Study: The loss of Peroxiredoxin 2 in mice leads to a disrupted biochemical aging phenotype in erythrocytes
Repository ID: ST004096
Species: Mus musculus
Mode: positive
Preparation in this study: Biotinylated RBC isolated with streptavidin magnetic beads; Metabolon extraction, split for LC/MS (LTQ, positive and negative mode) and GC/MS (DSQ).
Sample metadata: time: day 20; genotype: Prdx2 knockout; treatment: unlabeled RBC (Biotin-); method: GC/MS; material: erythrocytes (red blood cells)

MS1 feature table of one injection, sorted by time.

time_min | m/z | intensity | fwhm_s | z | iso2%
10.11 | 72.1 | 1.5e5 | 2 | - | -
10.11 | 216.2 | 8.8e4 | 2 | - | -
10.11 | 361.4 | 8.2e4 | 1 | - | -
10.11 | 211.0 | 7.9e4 | 2 | - | -
10.11 | 59.2 | 6.6e4 | 2 | - | -
10.12 | 143.2 | 1.8e5 | 2 | - | -
10.12 | 200.3 | 1.6e5 | 1 | 1 | 23
10.12 | 141.1 | 1.5e5 | 1 | - | -
10.12 | 420.5 | 8.8e4 | 1 | - | -
10.12 | 86.1 | 7.9e4 | 2 | - | -
10.12 | 100.1 | 7.3e4 | 2 | - | -
10.12 | 129.1 | 7.2e4 | 2 | - | -
10.12 | 102.1 | 7.1e4 | 2 | - | -
10.12 | 221.1 | 6.8e4 | 1 | - | -
10.12 | 146.3 | 1.0e5 | 2 | - | -
10.12 | 130.1 | 9.8e4 | 2 | - | -
10.12 | 149.2 | 9.3e4 | 2 | - | -
10.12 | 173.1 | 8.9e4 | 1 | - | -
10.12 | 189.2 | 7.2e4 | 1 | - | -
10.13 | 217.2 | 1.0e5 | 2 | - | -
10.16 | 68.5 | 6.4e4 | 2 | - | -
10.16 | 157.1 | 2.3e5 | 1 | 1 | -
10.16 | 142.2 | 1.6e5 | 1 | - | -
10.16 | 209.2 | 9.5e4 | 2 | - | -
10.16 | 256.8 | 7.3e4 | 2 | - | -
10.16 | 190.9 | 7.2e4 | 1 | - | -
10.16 | 69.0 | 6.7e4 | 6 | - | -
10.16 | 256.2 | 1.3e5 | 1 | 1 | -
10.16 | 70.1 | 7.8e4 | 2 | - | -
10.17 | 74.3 | 1.2e5 | 2 | - | -
10.17 | 96.2 | 8.0e4 | 1 | - | -
10.21 | 76.2 | 7.6e4 | 1 | - | -
10.21 | 282.2 | 7.3e4 | 1 | - | -
10.22 | 299.2 | 7.7e4 | 1 | - | -
10.24 | 146.7 | 7.6e4 | 1 | - | -
10.24 | 190.9 | 1.6e5 | 2 | 1 | 26
10.24 | 219.2 | 7.9e4 | 1 | 1 | -
10.25 | 218.2 | 1.8e5 | 2 | - | -
10.25 | 191.2 | 1.6e5 | 2 | - | -
10.25 | 129.2 | 7.2e4 | 1 | - | -
10.25 | 146.2 | 7.2e4 | 3 | - | -
10.26 | 148.2 | 8.5e4 | 4 | - | -
10.27 | 209.2 | 8.7e4 | 3 | 1 | -
10.27 | 204.2 | 8.7e4 | 2 | - | -
10.28 | 216.8 | 1.3e5 | 2 | - | -
10.28 | 189.1 | 7.4e4 | 3 | - | -
10.28 | 205.1 | 7.2e4 | 1 | - | -
10.30 | 281.1 | 1.2e5 | 5 | - | -
10.30 | 77.1 | 1.1e5 | 10 | - | -
10.31 | 133.1 | 1.1e5 | 2 | - | -
10.32 | 146.3 | 1.2e5 | 2 | - | -
10.32 | 205.2 | 7.4e4 | 3 | - | -
10.33 | 217.1 | 2.0e5 | 2 | - | -
10.33 | 191.1 | 1.6e5 | 1 | - | -
10.33 | 117.1 | 2.3e5 | 1 | - | -
10.33 | 129.2 | 1.7e5 | 1 | - | -
10.33 | 285.4 | 1.4e5 | 1 | - | -
10.33 | 218.2 | 1.2e5 | 2 | - | -
10.33 | 145.2 | 1.0e5 | 1 | - | -
10.33 | 204.2 | 1.0e5 | 1 | - | -
10.33 | 96.6 | 8.1e4 | 3 | - | -
10.33 | 132.0 | 7.9e4 | 2 | - | -
10.33 | 131.1 | 7.0e4 | 2 | - | -
10.33 | 286.4 | 7.4e4 | 1 | 1 | -
10.33 | 72.0 | 7.0e4 | 2 | - | -
10.34 | 206.3 | 9.5e4 | 3 | - | -
10.36 | 76.1 | 8.0e4 | 2 | - | -
10.38 | 191.1 | 1.1e5 | 1 | - | -
10.39 | 146.6 | 1.1e5 | 2 | - | -
10.40 | 326.6 | 6.8e4 | 2 | - | -
10.40 | 405.1 | 1.0e5 | 2 | - | -
10.41 | 327.0 | 1.4e5 | 2 | 1 | 28
10.41 | 206.5 | 1.3e5 | 5 | - | -
10.41 | 406.0 | 6.7e4 | 2 | - | -
10.41 | 156.2 | 1.0e5 | 2 | - | -
10.42 | 209.2 | 1.3e5 | 2 | 1 | -
10.42 | 146.1 | 7.1e4 | 1 | - | -
10.43 | 281.1 | 1.1e5 | 2 | - | -
10.44 | 148.6 | 9.3e4 | 2 | - | -
10.44 | 96.0 | 9.6e4 | 2 | - | -
10.45 | 149.1 | 8.8e4 | 3 | - | -
10.45 | 264.2 | 2.2e5 | 1 | 1 | -
10.45 | 191.0 | 8.4e4 | 1 | - | -
10.46 | 77.0 | 9.2e4 | 3 | - | -
10.46 | 133.1 | 7.8e4 | 1 | - | -
10.46 | 72.3 | 8.1e4 | 6 | - | -
10.47 | 245.1 | 1.2e5 | 1 | 1 | 24
10.48 | 205.3 | 7.1e4 | 2 | - | -
10.49 | 281.1 | 1.2e5 | 2 | - | -
10.49 | 146.5 | 1.2e5 | 3 | - | -
10.50 | 518.3 | 1.6e5 | 1 | - | -
10.50 | 403.3 | 7.3e4 | 1 | - | -
10.50 | 76.1 | 6.5e4 | 2 | - | -
10.51 | 188.2 | 3.2e5 | 2 | - | -
10.51 | 428.2 | 1.7e5 | 2 | - | -
10.51 | 519.3 | 1.5e5 | 1 | 1 | 8
10.51 | 189.2 | 1.3e5 | 1 | - | -
10.51 | 100.2 | 9.7e4 | 2 | - | -
10.51 | 429.2 | 9.1e4 | 1 | - | -
10.51 | 171.2 | 6.6e4 | 1 | - | -
10.51 | 217.2 | 1.3e5 | 1 | 1 | -
10.51 | 191.1 | 1.2e5 | 1 | - | -
10.51 | 204.2 | 1.1e5 | 1 | - | -
10.51 | 131.1 | 7.9e4 | 2 | - | -
10.51 | 174.2 | 6.9e4 | 2 | - | -
10.55 | 117.1 | 2.5e5 | 1 | 1 | 20
10.55 | 305.2 | 1.6e5 | 1 | - | -
10.55 | 291.2 | 1.3e5 | 1 | - | -
10.55 | 116.3 | 1.1e5 | 1 | - | -
10.55 | 132.4 | 9.7e4 | 1 | - | -
10.55 | 215.9 | 9.5e4 | 1 | - | -
10.55 | 71.4 | 9.5e4 | 2 | - | -
10.55 | 59.1 | 8.4e4 | 1 | - | -
10.55 | 128.4 | 7.6e4 | 2 | - | -
10.55 | 221.0 | 7.4e4 | 1 | - | -
10.55 | 319.1 | 7.0e4 | 1 | - | -
10.56 | 128.9 | 3.1e5 | 1 | - | -
10.56 | 190.2 | 2.7e5 | 1 | - | -
10.56 | 103.0 | 2.6e5 | 1 | - | -
10.56 | 71.9 | 2.4e5 | 1 | - | -
10.56 | 131.1 | 1.6e5 | 1 | - | -
10.56 | 201.2 | 1.5e5 | 1 | - | -
10.56 | 221.2 | 1.1e5 | 2 | 1 | -
10.56 | 231.2 | 1.0e5 | 1 | - | -
10.56 | 200.5 | 9.5e4 | 1 | - | -
10.56 | 143.0 | 9.0e4 | 1 | - | -
10.56 | 243.2 | 8.4e4 | 1 | - | -
10.56 | 55.1 | 6.8e4 | 2 | - | -
10.56 | 89.1 | 6.6e4 | 1 | - | -
10.56 | 202.8 | 3.1e5 | 2 | - | -
10.56 | 133.1 | 2.5e5 | 1 | - | -
10.56 | 146.0 | 1.5e5 | 1 | - | -
10.56 | 130.1 | 8.0e4 | 1 | - | -
10.56 | 299.2 | 6.7e4 | 2 | - | -
10.57 | 77.1 | 1.7e5 | 2 | - | -
10.59 | 131.1 | 8.0e4 | 2 | - | -
10.60 | 192.7 | 7.7e4 | 1 | - | -
10.60 | 77.1 | 2.0e5 | 2 | - | -
10.60 | 245.5 | 1.2e5 | 1 | - | -
10.60 | 115.1 | 7.2e4 | 1 | - | -
10.60 | 70.0 | 6.5e4 | 2 | - | -
10.60 | 104.0 | 2.6e5 | 1 | - | -
10.60 | 78.0 | 2.0e5 | 1 | - | -
10.60 | 65.1 | 1.6e5 | 1 | - | -
10.60 | 71.1 | 1.6e5 | 1 | - | -
10.60 | 89.2 | 1.6e5 | 1 | - | -
10.60 | 119.0 | 1.4e5 | 2 | - | -
10.60 | 79.1 | 1.4e5 | 1 | - | -
10.60 | 56.2 | 1.4e5 | 1 | - | -
10.60 | 134.2 | 1.2e5 | 1 | - | -
10.60 | 69.1 | 1.0e5 | 2 | - | -
10.60 | 103.1 | 9.9e4 | 2 | - | -
10.60 | 117.1 | 9.4e4 | 2 | - | -
10.60 | 67.2 | 6.9e4 | 1 | - | -
10.60 | 66.2 | 6.5e4 | 3 | - | -
10.61 | 55.1 | 2.3e5 | 1 | - | -
10.61 | 118.4 | 8.5e4 | 1 | - | -
10.61 | 70.3 | 7.6e4 | 2 | - | -
10.61 | 132.7 | 9.7e4 | 2 | - | -
10.61 | 96.3 | 6.9e4 | 2 | - | -
10.63 | 193.1 | 7.9e4 | 3 | - | -
10.63 | 203.2 | 7.2e4 | 3 | - | -
10.64 | 205.2 | 1.0e5 | 3 | - | -
10.64 | 188.3 | 2.0e5 | 1 | - | -
10.64 | 129.1 | 1.8e5 | 2 | 1 | -
10.64 | 192.1 | 1.6e5 | 1 | - | -
10.64 | 149.1 | 1.3e5 | 1 | - | -
10.64 | 117.0 | 1.1e5 | 1 | - | -
10.64 | 103.0 | 8.0e4 | 1 | - | -
10.65 | 217.3 | 1.3e5 | 2 | - | -
10.65 | 286.3 | 7.9e4 | 1 | - | -
10.66 | 131.2 | 7.1e4 | 3 | - | -
10.67 | 206.2 | 9.2e4 | 6 | - | -
10.69 | 209.2 | 1.1e5 | 2 | 1 | -
10.70 | 281.2 | 1.1e5 | 5 | - | -
10.72 | 188.8 | 7.2e4 | 2 | - | -
10.72 | 254.0 | 1.4e5 | 1 | - | -
10.72 | 153.3 | 1.1e5 | 2 | - | -
10.72 | 254.4 | 7.7e4 | 2 | - | -
10.72 | 77.0 | 9.5e4 | 3 | - | -
10.72 | 76.1 | 6.9e4 | 2 | - | -
10.73 | 72.0 | 2.5e5 | 1 | - | -
10.73 | 133.1 | 1.8e5 | 2 | - | -
10.73 | 217.2 | 1.1e5 | 2 | - | -
10.73 | 99.5 | 1.0e5 | 2 | - | -
10.73 | 84.0 | 9.1e4 | 1 | - | -
10.73 | 216.3 | 8.3e4 | 1 | - | -
10.73 | 391.4 | 6.6e4 | 1 | - | -
10.73 | 115.1 | 3.0e5 | 1 | - | -
10.73 | 172.6 | 2.6e5 | 1 | - | -
10.73 | 155.2 | 2.6e5 | 1 | - | -
10.73 | 146.2 | 2.5e5 | 1 | - | -
10.73 | 131.1 | 2.3e5 | 1 | - | -
10.73 | 214.2 | 2.1e5 | 1 | - | -
10.73 | 218.2 | 2.1e5 | 1 | - | -
10.73 | 132.7 | 1.9e5 | 2 | - | -
10.73 | 114.0 | 1.8e5 | 1 | - | -
10.73 | 55.1 | 1.7e5 | 1 | - | -
10.73 | 117.1 | 1.6e5 | 1 | - | -
10.73 | 202.2 | 1.6e5 | 1 | - | -
